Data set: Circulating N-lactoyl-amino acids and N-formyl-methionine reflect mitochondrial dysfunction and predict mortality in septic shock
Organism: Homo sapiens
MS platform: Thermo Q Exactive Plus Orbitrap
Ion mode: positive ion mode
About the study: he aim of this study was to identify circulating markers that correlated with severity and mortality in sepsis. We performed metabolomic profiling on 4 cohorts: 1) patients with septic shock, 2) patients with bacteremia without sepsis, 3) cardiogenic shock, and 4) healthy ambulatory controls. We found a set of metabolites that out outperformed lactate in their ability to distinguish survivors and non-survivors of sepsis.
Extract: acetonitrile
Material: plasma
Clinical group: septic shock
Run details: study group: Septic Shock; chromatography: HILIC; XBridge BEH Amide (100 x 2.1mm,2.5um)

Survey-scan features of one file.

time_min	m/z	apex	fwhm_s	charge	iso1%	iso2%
5.06	203.062	7.7e5	9	-	-	-
5.06	255.095	4.4e5	8	-	-	-
5.06	227.064	3.0e5	9	-	-	-
5.06	292.150	2.9e5	6	-	-	-
5.06	115.391	2.8e5	9	-	-	-
5.06	116.756	2.7e5	8	-	-	-
5.06	374.035	2.1e5	7	-	-	-
5.06	189.087	1.8e5	6	-	-	-
5.06	546.105	1.1e5	7	-	-	-
5.06	386.124	1.1e5	24	-	-	-
5.06	572.235	8.6e4	16	-	-	-
5.08	221.042	1.0e6	7	-	-	-
5.08	145.097	5.0e5	9	-	-	-
5.08	98.060	2.4e5	9	-	-	-
5.08	396.126	2.3e5	15	-	-	-
5.08	71.073	1.7e5	5	-	-	-
5.08	288.085	1.6e5	8	-	-	-
5.08	359.135	1.5e5	9	-	-	-
5.08	71.062	9.8e4	9	-	-	-
5.09	643.380	1.2e6	5	1	33	-
5.09	646.319	6.3e5	3	-	-	-
5.09	174.124	6.3e5	7	-	-	-
5.09	165.055	6.0e5	14	-	-	-
5.09	211.077	5.9e5	15	-	-	-
5.09	174.087	4.9e5	17	-	-	-
5.09	177.087	4.7e5	8	-	-	-
5.09	147.065	4.3e5	5	-	-	-
5.09	129.054	4.2e5	5	-	-	-
5.09	395.156	3.5e5	14	-	-	-
5.09	139.050	3.5e5	5	-	-	-
5.09	157.097	3.4e5	12	-	-	-
5.09	283.140	2.9e5	3	-	-	-
5.09	123.044	2.9e5	9	-	-	-
5.09	390.105	2.8e5	16	-	-	-
5.09	242.113	2.5e5	5	-	-	-
5.09	166.107	2.5e5	5	-	-	-
5.09	486.142	2.2e5	6	-	-	-
5.09	136.043	1.9e5	7	-	-	-
5.09	664.309	1.9e5	5	-	-	-
5.09	242.067	1.9e5	14	-	-	-
5.09	200.113	1.8e5	5	-	-	-
5.09	393.117	1.7e5	7	-	-	-
5.09	432.310	1.6e5	7	-	-	-
5.09	264.570	1.5e5	6	-	-	-
5.09	230.114	1.4e5	7	-	-	-
5.09	501.198	1.2e5	20	-	-	-
5.09	83.049	1.2e5	8	-	-	-
5.09	330.098	8.3e4	7	-	-	-
5.09	76.039	7.3e4	13	-	-	-
5.11	391.101	1.0e6	16	1	13	-
5.11	397.122	8.2e5	16	1	15	-
5.11	136.076	6.9e5	12	-	-	-
5.11	118.122	6.7e5	9	-	-	-
5.11	190.059	5.3e5	5	-	-	-
5.11	147.076	5.2e5	17	-	-	-
5.11	240.095	4.8e5	6	-	-	-
5.11	86.060	4.3e5	10	-	-	-
5.11	252.087	3.6e5	5	-	-	-
5.11	209.062	3.6e5	9	-	-	-
5.11	567.277	2.9e5	6	-	-	-
5.11	261.088	2.8e5	14	-	-	-
5.11	219.047	2.6e5	7	-	-	-
5.11	99.044	2.3e5	12	-	-	-
5.11	111.044	2.1e5	5	-	-	-
5.11	403.142	1.9e5	15	-	-	-
5.11	196.082	1.8e5	3	-	-	-
5.11	111.092	1.6e5	12	-	-	-
5.11	329.157	1.4e5	9	-	-	-
5.11	670.316	1.4e5	6	-	-	-
5.11	506.169	1.3e5	8	-	-	-
5.11	414.300	1.3e5	9	-	-	-
5.11	224.095	1.1e5	20	-	-	-
5.11	217.118	1.0e5	16	-	-	-
5.13	117.068	1.1e6	8	-	-	-
5.13	204.087	7.2e5	6	-	-	-
5.13	115.050	6.4e5	6	-	-	-
5.13	150.077	6.4e5	5	-	-	-
5.13	116.113	5.5e5	7	-	-	-
5.13	119.016	4.4e5	9	-	-	-
5.13	114.055	3.4e5	17	-	-	-
5.13	218.114	3.2e5	5	-	-	-
5.13	194.048	2.7e5	10	-	-	-
5.13	155.043	2.6e5	3	-	-	-
5.13	201.087	2.6e5	5	-	-	-
5.13	186.076	2.6e5	6	-	-	-
5.13	370.130	2.3e5	5	-	-	-
5.13	126.055	2.2e5	16	-	-	-
5.13	247.060	2.2e5	12	-	-	-
5.13	221.113	2.1e5	5	-	-	-
5.13	348.148	1.8e5	5	-	-	-
5.13	210.073	1.7e5	7	-	-	-
5.13	87.044	1.5e5	6	-	-	-
5.13	519.102	1.5e5	8	-	-	-
5.13	283.116	1.5e5	5	-	-	-
5.13	210.078	1.3e5	13	-	-	-
5.13	168.077	1.2e5	5	-	-	-
5.13	187.079	1.1e5	12	-	-	-
5.13	529.142	1.0e5	7	-	-	-
5.13	103.050	9.8e4	22	-	-	-
5.13	318.059	7.5e4	16	-	-	-
5.15	123.055	1.0e6	6	-	-	-
5.15	225.047	7.6e5	16	-	-	-
5.15	133.061	7.3e5	5	-	-	-
5.15	111.055	6.0e5	15	-	-	-
5.15	188.128	5.4e5	9	-	-	-
5.15	117.078	4.0e5	10	-	-	-
5.15	130.050	3.5e5	19	-	-	-
5.15	454.601	3.5e5	7	1	22	-
5.15	150.058	3.3e5	10	-	-	-
5.15	331.129	2.5e5	9	-	-	-
5.15	238.074	2.4e5	5	-	-	-
5.15	203.102	1.8e5	19	-	-	-
5.15	185.092	1.6e5	5	-	-	-
5.15	438.587	1.6e5	9	-	-	-
5.15	337.142	1.5e5	18	-	-	-
5.15	203.149	1.5e5	8	-	-	-
5.15	477.150	1.4e5	8	-	-	-
5.15	409.112	1.4e5	8	-	-	-
5.15	586.357	1.4e5	7	-	-	-
5.15	209.092	1.3e5	13	-	-	-
5.15	113.035	1.1e5	7	-	-	-
5.15	415.132	1.0e5	7	-	-	-
5.15	490.174	1.0e5	7	-	-	-
5.15	388.133	9.7e4	14	-	-	-
5.15	168.066	8.3e4	6	-	-	-
5.15	109.060	7.8e4	9	-	-	-
5.15	251.103	7.6e4	7	-	-	-
5.15	209.174	6.3e4	5	-	-	-
5.17	517.063	7.5e5	6	-	-	-
5.17	97.028	7.3e5	9	-	-	-
5.17	127.039	6.4e5	9	-	-	-
5.17	161.092	6.3e5	6	-	-	-
5.17	89.042	6.1e5	9	-	-	-
5.17	163.060	6.0e5	9	-	-	-
5.17	318.131	5.2e5	5	-	-	-
5.17	151.070	4.9e5	7	1	19	-
5.17	365.105	4.1e5	7	-	-	-
5.17	102.045	3.4e5	8	-	-	-
5.17	203.114	3.3e5	8	-	-	-
5.17	371.125	2.9e5	7	-	-	-
5.17	175.071	2.4e5	8	-	-	-
5.17	209.085	2.3e5	12	-	-	-
5.17	201.044	1.8e5	9	-	-	-
5.17	591.314	1.8e5	14	-	-	-
5.17	386.146	1.6e5	9	-	-	-
5.17	158.045	1.5e5	5	-	-	-
5.17	360.150	1.4e5	5	-	-	-
5.17	185.103	1.3e5	7	-	-	-
5.17	293.098	1.3e5	5	-	-	-
5.17	334.093	1.2e5	8	-	-	-
5.17	203.019	8.9e4	10	-	-	-
5.17	96.044	7.0e4	27	-	-	-
5.19	162.076	8.8e5	17	1	9	-
5.19	336.111	7.2e5	5	-	-	-
5.19	358.093	6.4e5	5	-	-	-
5.19	357.279	3.5e5	6	-	-	-
5.19	168.096	3.5e5	14	-	-	-
5.19	269.074	3.3e5	6	-	-	-
5.19	144.066	3.0e5	17	-	-	-
5.19	109.029	2.9e5	9	-	-	-
5.19	239.106	2.5e5	9	-	-	-
5.19	169.080	2.3e5	9	-	-	-
5.19	291.119	1.4e5	9	-	-	-
5.19	392.166	1.1e5	7	-	-	-
5.19	664.331	1.1e5	5	-	-	-
5.19	81.034	7.9e4	7	-	-	-
5.19	106.050	6.7e4	7	-	-	-
5.21	254.088	1.1e6	7	1	10	-
5.21	203.043	8.5e5	13	-	-	-
5.21	315.082	8.0e5	6	-	-	-
5.21	317.056	6.3e5	20	-	-	-
5.21	209.064	3.5e5	12	-	-	-
5.21	144.982	2.2e5	14	-	-	-
5.21	339.038	2.1e5	8	-	-	-
5.21	180.069	2.1e5	8	-	-	-
5.21	224.059	2.0e5	6	-	-	-
5.21	246.170	2.0e5	6	-	-	-
5.21	281.164	1.7e5	5	-	-	-
5.21	163.042	1.5e5	6	-	-	-
5.21	390.139	1.5e5	14	-	-	-
5.21	203.070	1.4e5	12	-	-	-
5.21	214.119	1.2e5	12	-	-	-
5.21	100.039	7.3e4	15	-	-	-
5.21	347.095	6.5e4	9	-	-	-
5.21	184.047	5.4e4	8	-	-	-
5.23	132.066	8.7e5	7	-	-	-
5.23	277.089	8.2e5	6	-	-	-
5.23	80.050	4.9e5	45	-	-	-
5.23	80.948	4.8e5	8	-	-	-
5.23	221.063	4.5e5	16	-	-	-
5.23	276.070	4.5e5	5	-	-	-
5.23	164.092	2.8e5	8	-	-	-
5.23	574.084	2.7e5	5	-	-	-
5.23	227.083	1.9e5	14	-	-	-
5.23	188.092	1.8e5	14	-	-	-
5.23	228.084	1.8e5	7	-	-	-
5.23	82.945	1.7e5	8	-	-	-
5.23	285.116	1.6e5	5	-	-	-
5.23	74.060	1.2e5	20	-	-	-
5.23	330.098	8.7e4	6	-	-	-
